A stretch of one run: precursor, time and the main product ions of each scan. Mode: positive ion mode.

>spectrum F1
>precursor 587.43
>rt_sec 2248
Ion m/z  rel_int
304.2608  999
256.2634  749
305.2644  291
257.2665  168
149.0238  46
175.1331  44
307.2239  44
306.2681  25
157.1230  18
308.2948  13

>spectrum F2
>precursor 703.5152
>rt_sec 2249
Ion m/z  rel_int
175.1329  999
701.4769  469
313.2736  447
157.1223  374
621.4167  272
299.0616  248
511.2195  245
233.1744  240
355.0693  238
169.0261  234

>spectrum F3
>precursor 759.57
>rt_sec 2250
Ion m/z  rel_int
175.1330  999
157.1224  390
233.1746  368
737.5027  196
313.2736  175
621.4187  173
679.4560  168
447.2919  167
505.3347  141
563.3782  135

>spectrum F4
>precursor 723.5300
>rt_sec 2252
Ion m/z  rel_int
309.2786  999
175.1330  481
167.0339  387
227.2004  368
171.1380  264
310.2816  258
157.1222  190
233.1741  182
354.2093  169
335.1919  149

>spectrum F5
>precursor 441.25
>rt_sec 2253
Ion m/z  rel_int
354.2089  999
355.2118  248
382.2037  218
341.1772  102
352.1887  82
323.1664  65
353.2082  64
383.2071  62
335.1898  55
95.0862  39

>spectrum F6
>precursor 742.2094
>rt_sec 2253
Ion m/z  rel_int
309.2787  999
175.1330  645
227.2008  290
310.2817  263
171.1379  254
157.1224  245
233.1749  226
159.1378  92
176.1363  51
299.0605  45

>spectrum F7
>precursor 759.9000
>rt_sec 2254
Ion m/z  rel_int
175.1330  999
233.1749  425
157.1223  394
737.5021  209
505.3355  198
563.3763  176
447.2920  163
679.4624  162
313.2728  160
621.4223  147

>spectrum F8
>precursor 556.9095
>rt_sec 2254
Ion m/z  rel_int
304.2610  999
175.1331  737
263.2372  466
157.1220  336
245.2269  308
233.1750  255
302.2453  245
357.0685  172
278.2450  151
356.0689  151

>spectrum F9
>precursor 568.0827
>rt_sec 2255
Ion m/z  rel_int
368.3522  999
369.3555  268
311.2942  265
123.1171  169
175.1330  85
312.2975  62
157.0860  60
282.2790  58
283.2875  52
248.2452  50

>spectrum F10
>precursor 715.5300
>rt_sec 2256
Ion m/z  rel_int
313.2737  999
329.1773  890
310.1588  805
175.1330  798
227.2006  523
347.1879  434
233.1743  424
283.2622  349
311.1643  340
157.1225  328

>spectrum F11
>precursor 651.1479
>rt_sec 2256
Ion m/z  rel_int
283.2628  999
227.2005  853
320.2558  716
171.1380  658
309.2785  462
175.1328  347
371.2187  182
233.1744  152
157.1224  147
321.2619  141

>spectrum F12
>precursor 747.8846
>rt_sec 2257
Ion m/z  rel_int
175.1330  999
157.1224  427
233.1748  411
313.2736  106
176.1361  105
291.2162  89
159.1382  85
737.5053  75
621.4178  69
251.1848  65

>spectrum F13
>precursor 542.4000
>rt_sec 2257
Ion m/z  rel_int
227.2005  999
175.1330  939
256.2633  445
233.1751  370
157.1222  328
257.2664  296
258.2700  236
228.2038  206
205.1225  191
282.2784  174

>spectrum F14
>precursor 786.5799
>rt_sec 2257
Ion m/z  rel_int
175.1329  999
227.2003  641
233.1744  465
171.1380  423
313.2734  422
353.2656  157
309.2780  155
228.2040  154
291.2162  123
621.4181  122

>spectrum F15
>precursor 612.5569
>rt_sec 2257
Ion m/z  rel_int
59.0500  999
97.1017  745
83.0861  721
69.0707  652
95.0861  501
81.0705  489
57.0707  394
109.1016  362
111.1172  354
135.1169  352

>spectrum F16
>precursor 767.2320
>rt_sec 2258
Ion m/z  rel_int
175.1329  999
233.1749  420
227.2005  135
176.1366  119
159.1380  113
291.2161  100
737.5036  82
171.1380  82
679.4606  78
447.2905  72

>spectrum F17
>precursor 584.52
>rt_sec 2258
Ion m/z  rel_int
304.2607  999
256.2632  339
302.2449  280
305.2640  165
303.2484  69
175.1330  53
283.2628  53
227.1998  40
157.1228  18
233.1741  18

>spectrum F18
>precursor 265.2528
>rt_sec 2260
Ion m/z  rel_int
81.0705  999
95.0860  994
109.1016  666
69.0706  548
83.0861  538
67.0550  536
97.1017  488
121.1013  349
123.1170  322
135.1170  293

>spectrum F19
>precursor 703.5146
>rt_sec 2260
Ion m/z  rel_int
175.1330  999
416.1467  550
169.0258  546
701.4784  541
157.1225  530
313.2736  362
233.1743  344
149.0234  343
429.2340  336
457.2668  299

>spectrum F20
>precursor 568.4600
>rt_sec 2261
Ion m/z  rel_int
368.3520  999
311.2942  275
369.3553  264
123.1171  165
175.1330  93
157.0859  68
312.2975  63
568.4582  57
227.2005  57
394.3685  51

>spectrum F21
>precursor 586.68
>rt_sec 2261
Ion m/z  rel_int
304.2607  999
256.2633  699
305.2640  260
257.2671  149
175.1327  92
157.1225  47
303.2487  44
149.0232  43
302.2449  42
233.1740  41

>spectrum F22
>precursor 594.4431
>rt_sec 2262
Ion m/z  rel_int
175.1330  999
285.0094  941
299.0614  741
282.2789  643
355.0697  631
233.1746  471
247.2420  378
228.2043  340
239.0948  328
171.1378  323

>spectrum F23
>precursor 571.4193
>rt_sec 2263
Ion m/z  rel_int
175.1329  999
369.3558  439
233.1751  366
368.3521  115
282.2790  110
256.2638  74
569.3124  72
312.2980  65
304.2615  64
311.2947  62

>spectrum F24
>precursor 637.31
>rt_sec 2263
Ion m/z  rel_int
353.2658  999
525.1799  714
354.2690  667
581.2428  612
320.2557  439
337.0235  385
393.0856  333
304.2611  327
526.1832  220
227.2005  220

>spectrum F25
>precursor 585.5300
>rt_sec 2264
Ion m/z  rel_int
304.2607  999
256.2634  606
305.2644  202
302.2452  191
175.1329  87
257.2669  84
303.2479  42
157.1225  39
227.2004  32
233.1747  19

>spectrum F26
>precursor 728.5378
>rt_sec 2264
Ion m/z  rel_int
301.1408  999
399.2503  489
175.1330  264
302.1439  170
189.0158  154
400.2538  120
233.1746  116
157.1223  115
171.0052  113
176.1361  32

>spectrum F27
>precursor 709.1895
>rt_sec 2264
Ion m/z  rel_int
592.4389  999
175.1330  964
354.2089  845
149.0234  526
157.1224  437
233.1746  384
379.2822  339
353.2097  311
352.1905  310
353.2653  282

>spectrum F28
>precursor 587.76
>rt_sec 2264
Ion m/z  rel_int
256.2633  999
304.2609  989
305.2645  322
257.2663  187
175.1328  149
157.1221  72
149.0234  71
306.2650  40
563.3793  19
282.2787  19

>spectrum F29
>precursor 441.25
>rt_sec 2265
Ion m/z  rel_int
354.2087  999
355.2116  229
382.2037  221
352.1892  96
353.2081  70
341.1768  68
133.0860  59
335.1898  58
383.2065  58
323.1665  44

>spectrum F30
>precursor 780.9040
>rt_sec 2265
Ion m/z  rel_int
175.1330  999
233.1747  410
737.5009  377
679.4588  354
621.4178  306
505.3345  302
563.3772  264
447.2931  255
389.2509  199
738.5023  155

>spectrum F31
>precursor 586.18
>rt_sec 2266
Ion m/z  rel_int
304.2609  999
256.2633  687
305.2644  223
257.2667  117
175.1331  117
302.2451  90
157.1224  56
233.1741  36
227.2011  33
303.2475  30

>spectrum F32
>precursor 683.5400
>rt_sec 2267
Ion m/z  rel_int
353.2659  999
354.2694  232
301.1408  172
302.1442  109
400.2537  63
399.2509  58
189.0158  49
175.1330  45
457.2618  39
195.0841  33

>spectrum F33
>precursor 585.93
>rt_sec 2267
Ion m/z  rel_int
304.2608  999
256.2633  524
305.2639  230
302.2454  119
175.1330  84
257.2664  67
303.2484  51
227.2004  40
157.1221  38
233.1751  29

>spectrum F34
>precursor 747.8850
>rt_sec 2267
Ion m/z  rel_int
175.1330  999
233.1747  441
157.1224  424
313.2740  127
159.1380  106
176.1362  101
291.2163  101
301.1398  85
621.4182  80
679.4588  80

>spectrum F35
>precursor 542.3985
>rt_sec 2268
Ion m/z  rel_int
175.1330  999
227.2003  964
256.2632  542
157.1223  370
233.1745  334
257.2666  298
211.0944  264
258.2706  236
228.2035  198
205.1224  161

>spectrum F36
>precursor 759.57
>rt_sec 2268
Ion m/z  rel_int
175.1329  999
233.1747  420
157.1224  370
329.1772  250
313.2735  241
299.0616  136
354.2088  114
227.2007  104
159.1381  86
304.2607  84

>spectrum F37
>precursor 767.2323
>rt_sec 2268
Ion m/z  rel_int
175.1330  999
233.1748  462
227.2004  183
291.2156  117
171.1380  110
176.1367  107
159.1378  84
679.4568  82
367.2682  74
737.5067  74

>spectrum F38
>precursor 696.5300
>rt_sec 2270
Ion m/z  rel_int
309.2785  999
227.2005  278
310.2819  243
171.1380  235
320.2558  208
353.2659  165
581.2426  163
367.2819  119
525.1805  107
149.0233  84

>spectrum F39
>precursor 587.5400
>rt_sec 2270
Ion m/z  rel_int
256.2634  999
304.2609  964
305.2643  303
257.2667  218
175.1329  136
149.0233  66
157.1224  64
233.1745  58
282.2789  39
306.2672  37

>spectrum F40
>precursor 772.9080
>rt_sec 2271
Ion m/z  rel_int
175.1329  999
301.1409  616
233.1745  472
399.2502  319
737.5023  235
167.0338  232
621.4174  218
679.4594  207
563.3762  197
505.3341  172

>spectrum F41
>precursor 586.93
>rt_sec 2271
Ion m/z  rel_int
304.2608  999
256.2633  662
305.2640  205
257.2667  121
175.1329  109
157.1223  44
233.1752  38
303.2488  30
149.0235  28
306.2685  16

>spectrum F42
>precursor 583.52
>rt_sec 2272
Ion m/z  rel_int
304.2609  999
302.2453  346
283.2625  147
303.2491  84
175.1331  67
227.2005  52
157.1224  32
284.2653  29
233.1752  27
282.2792  23

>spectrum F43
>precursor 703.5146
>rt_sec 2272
Ion m/z  rel_int
416.1472  999
175.1329  942
701.4807  876
429.2331  756
313.2741  465
371.2172  338
233.1751  336
157.1223  328
149.0238  327
372.1748  321

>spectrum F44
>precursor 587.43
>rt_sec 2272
Ion m/z  rel_int
304.2608  999
256.2633  892
305.2643  273
175.1329  165
257.2665  160
149.0234  67
157.1224  67
306.2672  40
233.1738  39
308.2938  30

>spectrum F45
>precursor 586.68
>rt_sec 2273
Ion m/z  rel_int
304.2609  999
256.2634  785
305.2642  271
257.2667  141
175.1329  120
157.1221  50
302.2455  41
303.2483  36
233.1743  35
149.0234  31

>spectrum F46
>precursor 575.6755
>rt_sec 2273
Ion m/z  rel_int
175.1329  999
233.1745  433
320.2557  276
279.2311  181
282.2784  162
353.2141  143
296.2942  137
505.3338  111
245.2254  109
176.1362  108

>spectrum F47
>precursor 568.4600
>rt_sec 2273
Ion m/z  rel_int
368.3521  999
311.2942  277
369.3556  270
123.1171  173
227.2004  100
175.1330  94
157.0861  88
312.2974  61
256.2631  57
568.4561  54

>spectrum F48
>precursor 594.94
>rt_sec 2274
Ion m/z  rel_int
175.1329  999
233.1747  468
285.0094  422
299.0615  367
282.2788  314
355.0694  283
563.3763  242
505.3343  210
227.2005  180
447.2930  170

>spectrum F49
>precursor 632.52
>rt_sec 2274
Ion m/z  rel_int
353.2658  999
304.2608  309
149.0233  127
302.2451  121
175.1332  32
282.2791  28
303.2474  20
313.2732  19
283.2816  16
157.1224  16

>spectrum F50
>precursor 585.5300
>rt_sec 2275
Ion m/z  rel_int
304.2607  999
256.2632  751
305.2642  230
302.2450  158
175.1326  107
257.2668  98
303.2484  46
233.1743  45
157.1225  43
227.1994  39

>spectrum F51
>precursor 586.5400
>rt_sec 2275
Ion m/z  rel_int
304.2607  999
256.2633  735
305.2640  258
257.2663  136
175.1326  92
157.1222  39
233.1751  33
227.1998  30
149.0232  29
306.2668  27

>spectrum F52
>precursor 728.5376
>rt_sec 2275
Ion m/z  rel_int
301.1408  999
399.2503  480
175.1329  229
189.0159  159
302.1440  143
400.2532  113
171.0054  108
233.1746  95
157.1223  93
283.2622  78

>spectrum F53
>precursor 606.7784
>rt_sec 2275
Ion m/z  rel_int
227.2004  999
171.1379  799
283.2627  423
353.2658  283
309.2786  207
174.9922  190
175.1329  133
325.2718  128
228.2042  97
282.2794  62

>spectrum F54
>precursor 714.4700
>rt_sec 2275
Ion m/z  rel_int
313.2736  999
329.1772  835
310.1586  680
175.1329  552
347.1879  434
311.1646  320
354.2091  299
227.2005  287
314.2766  250
593.4423  245

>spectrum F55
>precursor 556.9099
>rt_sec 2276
Ion m/z  rel_int
304.2608  999
175.1332  230
302.2453  169
278.2455  125
356.0707  114
256.2631  113
355.0711  90
263.2369  89
233.1743  87
245.2262  87

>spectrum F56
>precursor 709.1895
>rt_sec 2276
Ion m/z  rel_int
592.4388  999
354.2088  915
175.1330  686
149.0234  397
233.1745  312
353.2102  306
340.3209  289
157.1224  287
379.2831  233
283.2619  232

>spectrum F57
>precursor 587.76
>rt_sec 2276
Ion m/z  rel_int
256.2633  999
304.2608  899
305.2641  296
257.2667  231
175.1328  194
157.1226  89
149.0234  63
233.1747  55
308.2949  29
306.2682  26

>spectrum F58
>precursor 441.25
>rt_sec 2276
Ion m/z  rel_int
354.2086  999
355.2116  238
382.2036  226
353.2084  71
352.1882  68
341.1776  58
133.0860  58
95.0861  57
383.2071  55
335.1900  48

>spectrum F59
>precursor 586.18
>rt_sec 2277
Ion m/z  rel_int
304.2608  999
256.2633  672
305.2643  205
257.2666  120
175.1329  96
302.2449  55
157.1223  54
227.2005  39
233.1741  33
303.2478  15

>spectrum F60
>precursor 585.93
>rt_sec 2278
Ion m/z  rel_int
304.2607  999
256.2633  760
305.2642  228
175.1328  141
257.2666  133
302.2442  71
157.1224  65
233.1745  34
227.2000  29
306.2678  29

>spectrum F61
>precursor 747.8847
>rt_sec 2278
Ion m/z  rel_int
175.1329  999
233.1745  470
157.1223  358
301.1412  199
313.2733  175
371.2172  140
181.9551  112
447.2918  112
679.4603  108
159.1380  103

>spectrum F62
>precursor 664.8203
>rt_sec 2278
Ion m/z  rel_int
354.2088  999
592.4384  411
175.1329  338
355.2112  226
593.4418  177
313.2731  150
233.1744  145
157.1222  141
359.0281  137
353.2145  96

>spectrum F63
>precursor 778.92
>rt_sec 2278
Ion m/z  rel_int
175.1329  999
233.1750  360
679.4638  142
621.4177  134
563.3776  120
737.4989  96
389.2515  94
505.3331  88
353.2108  81
282.2785  81

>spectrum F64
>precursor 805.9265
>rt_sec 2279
Ion m/z  rel_int
175.1329  999
313.2734  538
233.1746  450
481.8168  239
329.1781  187
184.0734  163
282.2792  162
425.8267  154
737.5020  145
353.2650  135

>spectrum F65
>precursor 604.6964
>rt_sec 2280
Ion m/z  rel_int
175.1330  999
256.2634  500
320.2557  435
321.2607  428
233.1747  422
325.2708  309
282.2790  183
563.3754  146
304.2617  126
505.3345  115

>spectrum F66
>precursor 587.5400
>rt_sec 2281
Ion m/z  rel_int
304.2608  999
256.2633  904
305.2646  235
257.2668  210
175.1330  113
157.1226  68
149.0235  50
306.2675  47
233.1748  41
258.2686  17

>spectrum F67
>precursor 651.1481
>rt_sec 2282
Ion m/z  rel_int
309.2785  999
320.2557  551
371.2190  541
227.2004  440
171.1379  340
310.2816  170
175.1329  167
321.2602  122
372.2225  94
259.0937  72

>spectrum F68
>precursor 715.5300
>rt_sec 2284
Ion m/z  rel_int
313.2734  999
329.1770  869
175.1329  613
310.1586  519
227.2005  428
347.1879  313
233.1745  293
311.1639  263
314.2771  262
157.1223  261

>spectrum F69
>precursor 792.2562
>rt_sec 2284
Ion m/z  rel_int
175.1329  999
233.1747  558
737.5016  216
679.4612  202
563.3764  194
621.4182  165
505.3339  164
447.2922  148
256.2632  128
291.2163  121

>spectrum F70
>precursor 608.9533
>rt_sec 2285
Ion m/z  rel_int
227.2004  999
353.2660  990
171.1380  671
174.9922  653
175.1330  528
309.2787  396
355.0695  378
233.1746  276
354.2693  262
285.0096  244

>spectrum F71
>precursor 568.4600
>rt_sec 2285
Ion m/z  rel_int
368.3521  999
311.2942  283
369.3556  278
123.1171  168
284.2659  122
285.2979  121
284.2939  115
256.2634  97
157.0860  91
283.2593  87

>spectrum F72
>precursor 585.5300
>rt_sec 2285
Ion m/z  rel_int
304.2609  999
256.2634  803
305.2644  251
257.2667  115
175.1329  98
284.2670  70
283.2628  67
157.1221  42
227.2006  38
233.1743  28

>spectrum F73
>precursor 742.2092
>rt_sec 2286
Ion m/z  rel_int
227.2005  999
175.1329  839
171.1380  719
157.1224  370
233.1748  286
299.0610  230
228.2038  195
301.1411  184
354.2088  157
282.2796  127

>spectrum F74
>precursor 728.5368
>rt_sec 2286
Ion m/z  rel_int
301.1408  999
399.2504  532
175.1329  405
233.1747  186
302.1442  165
157.1224  159
189.0159  150
400.2536  137
171.0054  99
354.2088  99

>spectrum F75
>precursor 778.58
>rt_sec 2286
Ion m/z  rel_int
175.1329  999
233.1748  468
313.2758  218
563.3759  178
737.5013  154
679.4612  154
505.3359  119
354.2095  117
353.2129  115
299.0624  114

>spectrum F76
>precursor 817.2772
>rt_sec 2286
Ion m/z  rel_int
256.2633  999
175.1330  716
282.2789  500
233.1749  339
265.2523  215
795.5435  207
247.2420  205
621.4179  202
737.5013  198
679.4601  190

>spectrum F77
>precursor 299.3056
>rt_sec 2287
Ion m/z  rel_int
83.0862  999
97.1017  911
69.0706  892
95.0861  658
81.0705  573
57.0707  487
111.1172  433
135.1169  424
71.0863  412
109.1016  411

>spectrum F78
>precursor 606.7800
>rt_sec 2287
Ion m/z  rel_int
227.2006  999
175.1331  817
353.2659  780
171.1380  772
309.2789  577
174.9924  469
157.1225  384
233.1749  322
325.2715  223
563.3760  135

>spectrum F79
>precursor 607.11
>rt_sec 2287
Ion m/z  rel_int
227.2004  999
175.1329  759
171.1379  742
353.2656  653
309.2783  516
174.9922  386
157.1222  304
233.1745  296
325.2705  123
228.2042  103

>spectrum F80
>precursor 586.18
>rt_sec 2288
Ion m/z  rel_int
304.2609  999
256.2634  854
305.2643  234
257.2665  153
175.1330  110
157.1224  43
227.2007  33
284.2666  31
306.2686  30
283.2621  27

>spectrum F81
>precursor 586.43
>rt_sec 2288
Ion m/z  rel_int
304.2607  999
256.2633  811
305.2641  240
257.2666  175
175.1328  106
157.1223  41
306.2680  37
227.2003  24
149.0234  21
313.2731  10

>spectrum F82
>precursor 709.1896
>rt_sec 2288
Ion m/z  rel_int
592.4390  999
354.2087  832
175.1330  586
340.3208  378
353.2109  270
157.1223  266
233.1745  254
313.2736  226
379.2820  218
149.0235  209

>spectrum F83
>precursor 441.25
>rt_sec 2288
Ion m/z  rel_int
354.2088  999
355.2117  246
382.2038  202
353.2119  62
383.2068  58
335.1906  56
133.0861  55
341.1765  55
256.2632  41
95.0861  41

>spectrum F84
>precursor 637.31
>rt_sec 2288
Ion m/z  rel_int
353.2657  999
354.2688  656
525.1801  627
309.2785  610
581.2425  508
304.2608  339
320.2556  329
337.0230  283
393.0862  278
526.1828  202

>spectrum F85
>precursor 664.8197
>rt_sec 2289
Ion m/z  rel_int
354.2092  999
592.4398  431
175.1330  368
355.2119  221
157.1224  191
593.4416  182
359.0286  172
233.1746  157
401.2877  129
353.2110  125

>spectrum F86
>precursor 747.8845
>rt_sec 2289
Ion m/z  rel_int
175.1331  999
233.1747  443
313.2736  418
157.1225  380
181.9553  303
169.0262  193
310.1592  147
363.9402  146
465.3403  137
159.1379  134

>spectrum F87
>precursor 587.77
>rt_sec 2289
Ion m/z  rel_int
256.2635  999
304.2610  727
305.2645  216
257.2667  198
175.1330  153
157.1225  73
233.1743  41
306.2706  34
149.0234  32
308.2937  14

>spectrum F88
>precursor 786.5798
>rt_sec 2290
Ion m/z  rel_int
175.1330  999
233.1747  484
227.2005  221
171.1380  157
176.1362  98
291.2164  94
737.4984  88
505.3358  72
234.1783  69
447.2928  68

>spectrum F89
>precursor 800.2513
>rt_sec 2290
Ion m/z  rel_int
175.1329  999
233.1749  331
737.5036  175
795.5430  142
621.4174  133
447.2927  129
679.4577  125
505.3335  116
563.3754  115
176.1360  107

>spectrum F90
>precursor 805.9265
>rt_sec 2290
Ion m/z  rel_int
175.1329  999
233.1746  471
313.2738  157
291.2165  105
176.1361  99
795.5446  92
737.5026  87
481.8181  84
425.8277  78
251.1858  75

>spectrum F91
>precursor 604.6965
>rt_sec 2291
Ion m/z  rel_int
175.1329  999
256.2633  501
233.1747  383
321.2604  253
320.2555  245
563.3770  120
313.2726  109
176.1362  106
325.2711  103
257.2673  94

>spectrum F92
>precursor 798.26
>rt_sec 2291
Ion m/z  rel_int
175.1329  999
233.1748  444
795.5440  275
737.5018  236
621.4189  230
679.4587  205
563.3748  191
505.3344  182
447.2913  179
796.5510  159

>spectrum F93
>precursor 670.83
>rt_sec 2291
Ion m/z  rel_int
175.1330  999
429.2332  841
149.0234  730
227.2006  572
157.1224  411
233.1748  411
283.2621  258
299.0614  229
355.0697  215
285.0094  204

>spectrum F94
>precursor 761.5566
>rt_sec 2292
Ion m/z  rel_int
175.1330  999
157.1224  399
313.2735  365
227.2007  281
233.1750  261
329.1776  255
481.8165  191
353.2648  183
299.0600  161
328.1808  159

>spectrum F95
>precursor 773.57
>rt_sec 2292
Ion m/z  rel_int
175.1330  999
233.1747  491
301.1410  313
679.4568  284
621.4197  200
505.3355  200
353.2651  197
447.2928  189
563.3746  183
737.5007  183

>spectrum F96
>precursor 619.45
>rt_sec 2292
Ion m/z  rel_int
175.1329  999
320.2558  499
233.1744  494
563.3755  248
256.2635  191
505.3338  191
447.2929  183
365.2654  160
304.2604  149
239.1065  140

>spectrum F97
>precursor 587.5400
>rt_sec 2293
Ion m/z  rel_int
256.2634  999
304.2610  547
257.2668  221
305.2639  147
175.1331  61
306.2744  35
157.1225  33
149.0234  25
233.1746  19
157.0859  12

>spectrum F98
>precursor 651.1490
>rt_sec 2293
Ion m/z  rel_int
309.2786  999
227.2005  395
171.1380  277
320.2559  252
310.2821  178
175.1329  131
371.2193  89
369.2972  86
321.2605  58
233.1747  57

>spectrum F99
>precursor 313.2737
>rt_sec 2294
Ion m/z  rel_int
57.0707  999
71.0863  801
85.1018  541
95.0861  526
81.0705  340
69.0706  324
109.1016  317
83.0862  281
57.0343  261
159.1168  192

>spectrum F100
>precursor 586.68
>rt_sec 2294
Ion m/z  rel_int
256.2633  999
304.2609  584
257.2667  190
305.2641  171
175.1327  58
306.2744  33
157.1220  26
313.2740  19
149.0234  18
227.2002  17

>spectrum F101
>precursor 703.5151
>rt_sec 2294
Ion m/z  rel_int
175.1330  999
416.1479  777
313.2733  584
429.2326  556
701.4808  413
354.2100  395
157.1223  365
372.1769  349
355.0688  318
299.0618  292

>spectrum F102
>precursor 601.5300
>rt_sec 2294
Ion m/z  rel_int
320.2557  999
256.2631  290
321.2598  226
175.1329  203
157.1224  92
233.1743  58
257.2665  42
318.2400  41
447.2894  28
304.2608  17

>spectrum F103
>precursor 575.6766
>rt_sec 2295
Ion m/z  rel_int
320.2558  999
175.1330  581
233.1745  244
282.2790  234
321.2604  211
296.2943  178
353.2121  141
256.2633  121
247.2419  113
265.2526  102

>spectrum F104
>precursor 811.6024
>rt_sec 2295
Ion m/z  rel_int
227.2005  999
171.1380  785
175.1330  665
233.1747  332
228.2041  165
737.5007  162
679.4604  150
621.4196  143
795.5443  140
353.2660  128

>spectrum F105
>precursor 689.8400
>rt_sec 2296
Ion m/z  rel_int
175.1330  999
313.2736  827
325.2735  666
149.0234  456
157.1225  407
233.1748  401
416.1472  341
320.2560  290
335.1907  245
239.2370  215

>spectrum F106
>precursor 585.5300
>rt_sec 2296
Ion m/z  rel_int
256.2633  999
304.2608  622
257.2668  141
305.2643  139
175.1328  40
313.2745  30
157.1224  24
306.2718  10

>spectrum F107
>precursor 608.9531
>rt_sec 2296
Ion m/z  rel_int
353.2659  999
175.1330  588
309.2786  537
227.2004  474
174.9921  343
171.1379  302
233.1746  300
354.2695  250
355.0696  191
285.0096  157

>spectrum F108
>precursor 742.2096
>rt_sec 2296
Ion m/z  rel_int
227.2005  999
171.1380  699
175.1330  679
157.1224  282
233.1746  264
299.0616  217
301.1411  194
256.2635  176
354.2099  171
228.2042  165

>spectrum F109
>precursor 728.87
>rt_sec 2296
Ion m/z  rel_int
301.1408  999
399.2505  519
175.1330  408
189.0158  164
302.1439  163
233.1747  158
157.1224  148
354.2092  115
400.2542  114
313.2737  113

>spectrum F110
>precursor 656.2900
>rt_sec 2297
Ion m/z  rel_int
149.0235  999
429.2333  730
581.2433  390
525.1807  235
195.0841  211
582.2468  201
430.2368  200
167.0341  160
175.1330  130
416.1470  103

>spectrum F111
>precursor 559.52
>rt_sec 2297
Ion m/z  rel_int
304.2608  999
305.2642  215
117.0913  134
278.2450  124
256.2626  81
282.2779  70
149.0237  66
175.1329  52
247.2415  51
263.2369  46

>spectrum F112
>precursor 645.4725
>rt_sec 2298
Ion m/z  rel_int
365.2654  999
175.1330  362
304.2606  249
149.0235  225
366.2693  182
157.1223  147
282.2794  145
313.2734  142
256.2629  113
233.1741  110

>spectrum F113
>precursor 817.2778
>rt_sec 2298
Ion m/z  rel_int
256.2632  999
175.1329  686
282.2787  380
233.1746  318
304.2608  295
795.5442  219
247.2418  204
563.3762  177
621.4182  170
679.4607  169

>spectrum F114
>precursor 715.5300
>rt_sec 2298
Ion m/z  rel_int
313.2734  999
329.1770  886
310.1586  758
175.1329  495
227.2005  412
347.1880  389
311.1632  303
314.2761  260
330.1800  231
256.2636  212

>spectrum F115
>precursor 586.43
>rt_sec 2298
Ion m/z  rel_int
256.2632  999
304.2607  340
257.2667  196
305.2643  87
175.1328  29
313.2732  20
306.2722  15
258.2692  14
233.1745  11

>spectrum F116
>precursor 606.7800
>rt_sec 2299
Ion m/z  rel_int
353.2659  999
309.2787  421
175.1329  354
174.9921  190
227.2001  187
171.1382  141
157.1225  138
233.1741  121
256.2633  63
325.2713  56

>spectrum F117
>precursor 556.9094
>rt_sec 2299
Ion m/z  rel_int
304.2608  999
256.2632  150
278.2452  120
175.1334  36
257.2664  30
356.0695  27
357.0681  22
223.0634  19
157.1223  18
285.0097  17

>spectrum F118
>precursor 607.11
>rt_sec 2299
Ion m/z  rel_int
353.2659  999
309.2784  432
175.1329  402
227.2004  193
174.9921  180
171.1380  179
157.1224  171
354.2688  149
233.1746  136
256.2633  72

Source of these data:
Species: Entotheonella (enriched from Theonella swinhoei)
Acquired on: Q Exactive
Study: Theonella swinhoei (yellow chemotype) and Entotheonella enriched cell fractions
